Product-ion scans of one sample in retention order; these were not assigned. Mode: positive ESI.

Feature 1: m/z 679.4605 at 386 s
622.0425 | 5; 679.4623 | 100

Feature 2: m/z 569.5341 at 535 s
131.0940 | 3; 317.2503 | 3; 331.3026 | 4; 551.5203 | 7; 569.5331 | 100

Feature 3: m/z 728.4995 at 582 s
727.4914 | 6; 727.9958 | 7; 728.4986 | 100

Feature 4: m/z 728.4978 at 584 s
621.4281 | 5; 728.4965 | 100

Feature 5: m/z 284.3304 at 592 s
115.9615 | 4; 192.8703 | 5; 201.0519 | 8; 210.8841 | 13; 215.8886 | 5;
228.8935 | 9; 230.8674 | 4; 233.8979 | 11; 235.8966 | 4; 238.8832 | 5;
246.9021 | 4; 284.3318 | 100

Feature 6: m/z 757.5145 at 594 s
184.0287 | 2; 184.0734 | 45; 679.4528 | 3; 757.5197 | 100

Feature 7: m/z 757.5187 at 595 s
108.1473 | 3; 117.0934 | 3; 184.0730 | 67; 757.5178 | 100

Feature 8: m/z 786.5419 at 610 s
184.0735 | 100; 184.8915 | 3; 185.0772 | 6; 190.9031 | 3; 786.5389 | 57

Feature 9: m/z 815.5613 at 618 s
175.1316 | 3; 184.0706 | 4; 190.9022 | 2; 505.3471 | 3; 621.4203 | 3;
815.5581 | 100

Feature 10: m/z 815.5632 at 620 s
175.1336 | 3; 184.0749 | 3; 186.1219 | 4; 389.2493 | 2; 447.2922 | 2;
505.3400 | 3; 813.5353 | 2; 815.5591 | 100

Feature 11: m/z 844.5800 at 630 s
117.0914 | 4; 157.1231 | 4; 184.0762 | 3; 186.1237 | 3; 389.2515 | 3;
505.3253 | 3; 844.5814 | 100

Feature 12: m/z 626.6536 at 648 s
190.9022 | 5; 478.9962 | 4; 541.0092 | 14; 542.0110 | 5; 559.0246 | 9;
622.0204 | 4; 622.9134 | 3; 623.0308 | 100; 624.0313 | 61; 625.0360 | 5

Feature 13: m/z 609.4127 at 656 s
190.9047 | 6; 310.3078 | 6; 609.4115 | 100

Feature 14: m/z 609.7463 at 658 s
310.3138 | 4; 606.4243 | 5; 609.7476 | 100

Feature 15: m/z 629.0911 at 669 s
190.8998 | 3; 585.5403 | 3; 629.0927 | 100

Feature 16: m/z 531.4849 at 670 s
190.9023 | 3; 203.0539 | 4; 363.7892 | 3; 381.8021 | 3; 426.7943 | 4;
529.3740 | 4; 531.4854 | 100

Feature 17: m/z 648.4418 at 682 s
409.2670 | 3; 438.2810 | 3; 481.3120 | 3; 505.3340 | 4; 648.4424 | 100

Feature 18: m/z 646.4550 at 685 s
311.1181 | 100; 467.3024 | 87; 487.3240 | 69; 621.4199 | 76; 632.6361 | 67

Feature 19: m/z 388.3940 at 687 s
91.0558 | 26; 92.0567 | 4; 296.3318 | 67; 297.3339 | 13; 324.3255 | 18;
325.3284 | 32; 326.3339 | 3; 388.3939 | 100

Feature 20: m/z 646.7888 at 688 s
313.1982 | 67; 505.3315 | 94; 563.3749 | 100; 622.4233 | 71; 632.0853 | 62;
632.4310 | 76

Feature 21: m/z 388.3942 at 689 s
91.0551 | 35; 296.3314 | 80; 297.3341 | 23; 324.3250 | 16; 325.3291 | 29;
326.3291 | 4; 386.2980 | 3; 388.3948 | 100

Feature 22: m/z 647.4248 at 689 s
203.0486 | 10; 447.2836 | 10; 621.4161 | 12; 647.4245 | 100

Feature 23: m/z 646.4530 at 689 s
371.2411 | 100; 438.2929 | 84; 447.2891 | 73; 496.3296 | 71; 621.4209 | 74

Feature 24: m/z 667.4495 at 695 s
664.4546 | 5; 667.4535 | 100

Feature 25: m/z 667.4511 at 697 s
664.4647 | 5; 667.4496 | 100

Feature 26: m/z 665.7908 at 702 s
389.2506 | 100; 438.2785 | 59; 447.2878 | 86; 452.2929 | 57

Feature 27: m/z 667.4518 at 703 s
135.0037 | 3; 438.2876 | 3; 447.2919 | 2; 621.4182 | 2; 667.4533 | 100

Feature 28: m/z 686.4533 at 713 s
64.9794 | 4; 481.8021 | 4; 670.7855 | 7; 671.1193 | 6; 671.4587 | 7;
683.4302 | 6; 686.4493 | 100

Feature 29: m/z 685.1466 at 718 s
409.2727 | 21; 559.5128 | 100; 560.5252 | 53; 683.4264 | 31

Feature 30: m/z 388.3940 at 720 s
91.0554 | 33; 92.0596 | 4; 296.3320 | 75; 297.3351 | 12; 324.3279 | 8;
325.3277 | 8; 388.3941 | 100

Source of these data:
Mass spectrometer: maXis
Run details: method: maXis Impact, C18 RP-UHPLC, positive mode LC-MS/MS; run type: blank
Dataset: GFOP - Food - Plate4 fermented
MassIVE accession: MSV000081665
